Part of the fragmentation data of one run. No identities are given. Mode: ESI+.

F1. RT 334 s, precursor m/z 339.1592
142.8878: 100;
321.3030: 47;
265.3081: 29;
302.3156: 22;
278.2062: 15;
303.2349: 9;
247.3105: 9;
84.0944: 8;
279.2593: 7;
322.2935: 6;
111.1357: 5;
123.0749: 4;
304.2662: 4;
307.2725: 4;
205.1089: 4;
282.2773: 3;
312.0121: 3;
150.1575: 3;
268.2373: 3;
121.0883: 3;
223.2255: 3;
277.2183: 3

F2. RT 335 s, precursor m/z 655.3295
339.1589: 100;
517.3730: 26;
142.9393: 11

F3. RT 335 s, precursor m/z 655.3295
339.1507: 100;
517.3620: 61;
459.1157: 24;
340.1212: 6

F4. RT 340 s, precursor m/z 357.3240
339.3124: 100;
265.2833: 91;
299.3740: 89;
283.2442: 70;
269.3398: 17;
284.2774: 12;
312.3402: 10;
282.3022: 10;
241.1391: 8;
341.2792: 7;
143.0977: 7;
178.1564: 7;
295.2121: 7;
281.1181: 6;
192.2007: 6;
258.1766: 5;
121.1328: 5;
157.0702: 5;
190.1722: 5;
133.0906: 5;
123.1359: 5;
201.1892: 4

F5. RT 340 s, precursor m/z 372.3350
115.0873: 100;
271.2762: 78;
314.2820: 58;
354.3386: 48;
240.2368: 38;
311.2780: 26;
134.1631: 19;
154.1656: 18;
246.1995: 17;
254.1914: 17;
226.9764: 16;
296.2225: 16;
147.1596: 16;
110.8628: 15;
106.9531: 15;
140.9905: 15

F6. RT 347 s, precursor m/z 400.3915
102.1098: 100;
233.1997: 24;
232.1803: 13;
299.3012: 11;
339.4145: 5;
383.3849: 3;
300.2264: 2;
382.2511: 2;
364.9984: 2

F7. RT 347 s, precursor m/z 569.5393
511.3762: 100;
539.9070: 80;
551.0812: 73;
285.1184: 67;
498.4123: 66;
560.4124: 64;
552.4937: 62;
331.0496: 56;
525.2997: 52;
479.4293: 46;
402.2737: 43;
508.3552: 39;
435.3974: 39;
222.0272: 38;
351.3683: 38;
135.0626: 36;
537.4593: 34;
493.4753: 34;
442.4258: 34;
427.3167: 28;
271.3130: 27;
506.4439: 26

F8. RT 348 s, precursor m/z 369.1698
309.3776: 100;
240.2784: 93;
281.3430: 26;
327.1389: 24;
287.2484: 23;
308.3537: 16;
207.2599: 16;
288.7613: 15;
107.1422: 14;
350.3185: 12;
142.9713: 11;
195.1687: 10;
263.1378: 10;
184.1281: 8;
154.1751: 8;
176.1791: 7;
214.2717: 6;
272.9478: 6;
189.0569: 5;
327.7504: 5;
177.1206: 5;
261.2712: 4

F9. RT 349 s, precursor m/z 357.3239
299.3039: 100;
339.4222: 22;
265.2478: 21;
283.1959: 10;
312.3589: 4

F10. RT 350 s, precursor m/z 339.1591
339.1592: 100;
142.9393: 81

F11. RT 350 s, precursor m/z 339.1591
143.0184: 100;
321.3050: 10;
278.2929: 5;
149.1802: 3;
240.2589: 3;
283.1484: 3

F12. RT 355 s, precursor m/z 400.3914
233.1738: 100;
232.1714: 57;
102.1282: 56;
240.2195: 12;
324.0607: 8;
139.9563: 8;
313.2865: 7;
388.8193: 7;
120.0700: 7;
156.9857: 7;
145.1900: 7;
248.7443: 7;
106.8468: 7;
320.0637: 6;
232.2561: 6;
101.9677: 6;
204.9723: 6;
127.8708: 6;
130.0432: 6

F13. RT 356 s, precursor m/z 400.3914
102.1198: 100;
233.1602: 30;
232.1758: 28;
313.2843: 24;
299.2663: 15;
300.2003: 12;
88.1185: 8;
340.2966: 3;
382.3168: 2;
199.1191: 2

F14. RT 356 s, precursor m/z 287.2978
287.2976: 100;
241.2367: 48;
242.2398: 24;
240.2333: 6

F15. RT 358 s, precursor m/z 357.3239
339.1772: 100;
299.2384: 99;
265.2140: 70;
283.2384: 45;
312.2757: 15;
199.1127: 11;
311.2148: 7;
252.9810: 5;
273.2157: 5;
133.0988: 5;
249.2848: 3;
348.0654: 3;
203.0612: 3;
103.0684: 3;
107.0106: 3;
327.0152: 3;
269.2751: 3;
321.3573: 3;
296.2433: 2;
175.1989: 2;
97.1235: 2;
159.0117: 2

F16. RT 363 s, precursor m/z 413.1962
313.3119: 100;
395.3200: 99;
353.2602: 76;
396.3315: 60;
372.3138: 47;
355.2667: 45;
269.2173: 43;
203.0312: 39;
394.3896: 30;
314.2844: 27;
369.2179: 26;
321.2991: 20;
381.3414: 19;
271.2184: 17;
142.9848: 17;
243.1717: 17;
146.0048: 15;
377.2855: 14;
329.3953: 13;
326.3133: 13;
371.3382: 13;
336.3692: 12

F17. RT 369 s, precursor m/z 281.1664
151.0286: 100;
150.0273: 89;
149.0241: 69;
231.8116: 7;
225.0065: 6;
109.9747: 6;
135.8796: 5;
90.9933: 5;
126.1617: 5

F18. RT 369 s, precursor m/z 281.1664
207.0992: 100;
206.1525: 46;
205.0887: 24;
151.0482: 21;
150.0365: 15;
148.9969: 11

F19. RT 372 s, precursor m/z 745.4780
535.2325: 100;
383.2370: 89;
475.2883: 84;
301.1825: 51;
604.6018: 51;
385.4340: 51;
489.4373: 50;
684.5663: 47;
727.4366: 40;
384.3510: 39;
467.2209: 36;
534.5953: 34;
686.6199: 34;
685.4897: 30;
474.2690: 30;
460.2568: 28;
687.4972: 24;
728.6722: 23;
701.8680: 20;
595.4559: 18;
613.9782: 16;
478.5091: 16

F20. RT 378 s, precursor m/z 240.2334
183.2173: 100;
206.2184: 69;
212.2505: 68;
194.1832: 52;
225.0483: 50;
155.1118: 47;
166.2119: 44;
136.1363: 35;
86.1099: 28;
195.1805: 27;
134.1684: 23;
133.1368: 19;
152.1468: 19;
169.1920: 18;
197.1986: 13;
57.0671: 11;
124.1175: 10

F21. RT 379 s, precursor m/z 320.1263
320.1264: 100;
227.2560: 21;
275.0682: 16;
185.9824: 7;
286.7843: 5;
224.0597: 5;
201.8304: 5;
94.0418: 5;
128.8242: 5

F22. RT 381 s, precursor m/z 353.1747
142.8824: 100;
335.4081: 19;
292.2773: 12;
296.3557: 5;
130.1149: 5;
238.2437: 4;
279.2938: 3;
281.3085: 3;
264.2752: 2;
334.3937: 2

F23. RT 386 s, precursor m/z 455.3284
397.1886: 100;
117.1113: 29;
396.1429: 15;
437.2948: 12;
438.4353: 8;
394.7666: 5;
446.8633: 5;
436.3460: 5;
317.0222: 5;
315.0327: 3

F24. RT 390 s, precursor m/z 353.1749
142.8738: 100;
336.3362: 64;
335.3385: 26;
291.2570: 8;
281.3188: 8;
279.2855: 5;
240.2810: 4;
317.3615: 4;
203.1759: 3;
324.3484: 3;
254.0070: 3;
217.1748: 3;
337.2292: 3;
212.1698: 2;
255.3015: 2;
295.3057: 2

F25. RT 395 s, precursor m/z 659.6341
329.2796: 100;
330.3396: 86;
351.2357: 68;
642.4367: 47;
331.3502: 31;
641.3713: 23;
268.2368: 21;
597.5583: 20;
427.2662: 16;
352.9843: 16;
450.2476: 16;
371.2955: 13;
624.3022: 12;
449.3616: 12;
318.3113: 11;
598.5593: 10;
347.3161: 10;
645.3670: 10;
459.2992: 10;
262.1457: 10;
222.0904: 10;
615.3523: 9

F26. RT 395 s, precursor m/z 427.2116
366.3730: 100;
409.3860: 43;
367.2222: 25;
269.3183: 15;
129.0223: 12;
408.7214: 10;
410.3426: 9;
385.3676: 8;
361.2265: 7;
381.3861: 7;
111.0110: 6;
344.2572: 5;
399.3293: 5;
223.2797: 5;
339.2943: 5;
307.2411: 4;
297.3360: 4;
185.1785: 4;
315.2590: 4;
368.3296: 3;
397.2045: 3;
418.1681: 3

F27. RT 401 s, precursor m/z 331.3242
270.2714: 100;
269.2686: 37;
331.3209: 16;
268.2654: 13;
115.0871: 7;
116.0904: 4;
242.2406: 4;
147.1137: 2;
130.0866: 2

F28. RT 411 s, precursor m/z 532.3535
515.3616: 100;
445.3715: 54;
431.3493: 51;
514.3700: 42;
397.3046: 22;
474.4383: 19;
473.2582: 17;
513.7206: 12;
453.4374: 11;
497.4572: 10;
472.2360: 9;
292.3647: 9;
435.2931: 8;
504.4024: 8;
450.2229: 7;
443.7659: 6;
253.1097: 6;
300.2932: 6;
259.2693: 6;
400.3580: 6;
184.1794: 6;
524.4305: 5

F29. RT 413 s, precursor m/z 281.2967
263.2128: 100;
199.0990: 64;
215.1379: 25;
245.2106: 19;
264.2494: 18;
221.1987: 17;
135.1327: 9;
207.1765: 8;
206.2054: 7;
161.1008: 7;
83.0338: 6;
193.1244: 5;
177.1892: 4;
155.1966: 4;
197.0705: 3;
208.2129: 3;
97.1136: 3

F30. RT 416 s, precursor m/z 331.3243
269.2858: 100;
270.2777: 65;
268.3290: 19

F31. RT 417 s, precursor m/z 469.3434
411.1694: 100;
117.0976: 20;
452.4211: 12;
451.3343: 8;
409.9578: 5;
408.3232: 3;
411.8102: 3;
409.2644: 3;
331.3694: 2;
460.8602: 2

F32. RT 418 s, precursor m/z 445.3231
427.3267: 100;
429.2415: 86;
428.3860: 25;
341.1317: 17;
426.4568: 15;
340.2179: 10;
400.3594: 9;
409.8541: 8;
388.6597: 7;
408.3212: 6;
361.1326: 6;
363.3654: 5;
325.3181: 5;
339.2965: 5;
345.3110: 5;
379.2537: 5;
246.2189: 4;
417.6960: 4;
398.6765: 4;
313.2638: 4;
315.2233: 4;
243.2240: 4

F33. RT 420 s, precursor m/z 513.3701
375.3124: 100;
455.3111: 61;
454.3195: 15;
495.5291: 15;
373.8521: 4;
496.4956: 4;
453.0854: 4;
494.6946: 2

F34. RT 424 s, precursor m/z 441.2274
315.2050: 100;
432.1459: 37;
423.4372: 11;
432.9353: 6;
335.2892: 5;
133.0920: 4;
327.0322: 4;
165.0851: 3;
291.3140: 3;
209.1848: 2

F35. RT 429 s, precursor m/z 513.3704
375.2230: 100;
455.2761: 55;
454.4502: 17;
495.4741: 8;
373.8239: 5;
496.4464: 3;
453.2519: 2;
494.8531: 2

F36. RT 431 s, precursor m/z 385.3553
327.3444: 100;
367.3901: 15;
323.1967: 2

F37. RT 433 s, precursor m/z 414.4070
88.0956: 100;
397.4322: 65;
327.3053: 59;
396.3077: 5

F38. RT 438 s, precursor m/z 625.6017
487.3427: 100;
133.0867: 33;
567.2906: 12;
485.2491: 9;
262.8320: 5;
511.7925: 5;
299.3028: 4;
146.0777: 4;
314.6880: 4;
452.7950: 4;
355.7792: 4;
430.6695: 4;
236.8558: 4;
162.8524: 4;
244.2285: 4;
159.8908: 3;
183.8714: 3;
203.9139: 3

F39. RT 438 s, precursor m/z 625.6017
487.3012: 100;
415.2957: 28;
343.2493: 22;
299.2986: 21;
567.3591: 21;
581.5618: 21;
485.3836: 17;
537.4260: 14;
177.1315: 13;
608.4040: 9;
607.2874: 8;
493.4968: 7;
488.4795: 7;
133.0538: 6;
265.0822: 6;
449.3813: 6;
405.4506: 5;
255.2915: 5;
309.1874: 5;
566.6906: 4;
568.2396: 4;
211.2694: 4

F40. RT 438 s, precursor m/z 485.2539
359.2487: 100;
467.4263: 44;
291.3087: 31;
403.3757: 22;
468.4339: 15;
365.3404: 14;
397.3655: 12;
466.2589: 11;
345.4199: 10;
133.1588: 9;
453.4798: 9;
359.9779: 8;
318.3326: 8;
177.2264: 7;
373.4056: 6;
271.2433: 6;
335.1769: 6;
427.4120: 6;
163.1298: 6;
434.1776: 5;
255.0829: 4;
143.1305: 4

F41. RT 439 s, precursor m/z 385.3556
268.2649: 100;
329.8742: 80;
157.0723: 68;
299.7932: 66;
171.8143: 55;
324.7242: 55;
237.8746: 51

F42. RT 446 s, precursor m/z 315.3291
315.3293: 100;
269.2684: 53;
270.2715: 42;
268.2661: 5

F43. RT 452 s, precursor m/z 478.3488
460.4118: 100;
396.3404: 54;
311.0844: 45;
312.1446: 41;
398.3894: 34;
418.3549: 15;
337.3205: 15;
392.8450: 14;
461.6610: 13;
419.2680: 13;
395.4120: 11;
268.3172: 10;
379.3117: 8;
420.2889: 8;
383.3321: 7;
301.3139: 6;
411.0604: 6;
450.3925: 6;
170.8761: 6;
385.2606: 5;
328.2733: 5;
404.2993: 5

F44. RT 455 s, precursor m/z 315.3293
315.3289: 100;
270.2711: 45;
269.2680: 21;
268.2635: 2

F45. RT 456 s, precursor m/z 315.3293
269.2584: 100;
270.2459: 30;
268.2740: 14

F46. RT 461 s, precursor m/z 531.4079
184.0742: 100;
185.0779: 34;
186.0786: 24;
104.1072: 3;
513.3957: 2;
531.4073: 2

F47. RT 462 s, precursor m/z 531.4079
184.0120: 100;
512.4134: 61;
513.4020: 58;
185.0259: 37;
186.0295: 13;
511.4795: 3;
124.8826: 2

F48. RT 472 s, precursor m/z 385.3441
385.3437: 100;
268.2649: 55;
311.3073: 5

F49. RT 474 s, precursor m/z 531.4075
184.0743: 100;
104.1075: 43;
185.0779: 27;
105.1107: 11;
512.3946: 10;
531.4083: 8;
186.0787: 7;
347.3388: 3;
513.3967: 3

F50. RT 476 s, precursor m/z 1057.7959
529.4014: 100;
184.0741: 81;
104.1074: 58;
511.3908: 16;
258.1111: 3;
346.3349: 2;
530.4044: 2

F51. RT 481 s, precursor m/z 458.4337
102.0781: 100;
441.2472: 98;
357.3011: 13;
442.1212: 3;
315.1005: 2

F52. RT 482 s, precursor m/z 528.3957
510.3866: 100;
183.9940: 36;
511.3950: 16;
509.3802: 4

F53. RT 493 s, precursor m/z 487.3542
347.3382: 100;
346.3352: 12;
316.3432: 6;
155.0106: 3;
273.2996: 2

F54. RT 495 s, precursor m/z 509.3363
466.2946: 100;
448.2843: 12;
346.3345: 6;
120.9668: 3;
195.0039: 3;
145.9990: 3;
466.3402: 2

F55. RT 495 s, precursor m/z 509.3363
466.3395: 100;
448.3047: 93;
491.3409: 16;
465.4982: 3;
327.3274: 2

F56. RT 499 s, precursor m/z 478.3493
396.2531: 100;
200.1802: 68;
460.4714: 27;
420.2464: 11;
442.3811: 11;
118.0654: 10;
397.2961: 9;
461.2993: 9;
443.4892: 7;
418.2789: 6;
377.4267: 6;
391.3957: 5;
374.2004: 5;
404.0488: 5;
459.4915: 4;
341.3565: 4;
296.1494: 4;
469.4416: 4;
332.2159: 4;
280.3110: 4;
302.1077: 3;
433.4588: 3

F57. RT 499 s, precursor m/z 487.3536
346.3347: 100;
315.3404: 8;
272.2985: 3;
155.0109: 3;
216.0636: 2

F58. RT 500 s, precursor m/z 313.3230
313.3230: 100;
268.2648: 55

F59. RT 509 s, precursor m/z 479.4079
396.3870: 100;
461.4803: 74;
397.4478: 71;
421.4323: 69;
419.2975: 34;
417.4242: 29;
443.3985: 26;
391.4215: 21;
283.2828: 18;
462.3153: 18;
398.4217: 17;
405.4785: 15;
361.2771: 12;
449.4510: 11;
335.3330: 10;
420.8042: 10;
371.3397: 10;
359.3887: 10;
435.5286: 10;
394.6797: 9;
437.5091: 9;
447.5491: 9

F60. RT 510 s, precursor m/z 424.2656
105.0678: 100;
329.1489: 68;
147.0739: 7;
209.1304: 6;
407.2704: 4;
303.1628: 4;
197.1013: 3;
131.1703: 3

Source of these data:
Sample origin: Homo sapiens
MS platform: LTQ Orbitrap Velos
Study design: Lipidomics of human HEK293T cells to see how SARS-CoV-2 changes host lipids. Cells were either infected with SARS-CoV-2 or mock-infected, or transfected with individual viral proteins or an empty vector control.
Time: 48 h
Strain: HEK293T
Material: cells
Study: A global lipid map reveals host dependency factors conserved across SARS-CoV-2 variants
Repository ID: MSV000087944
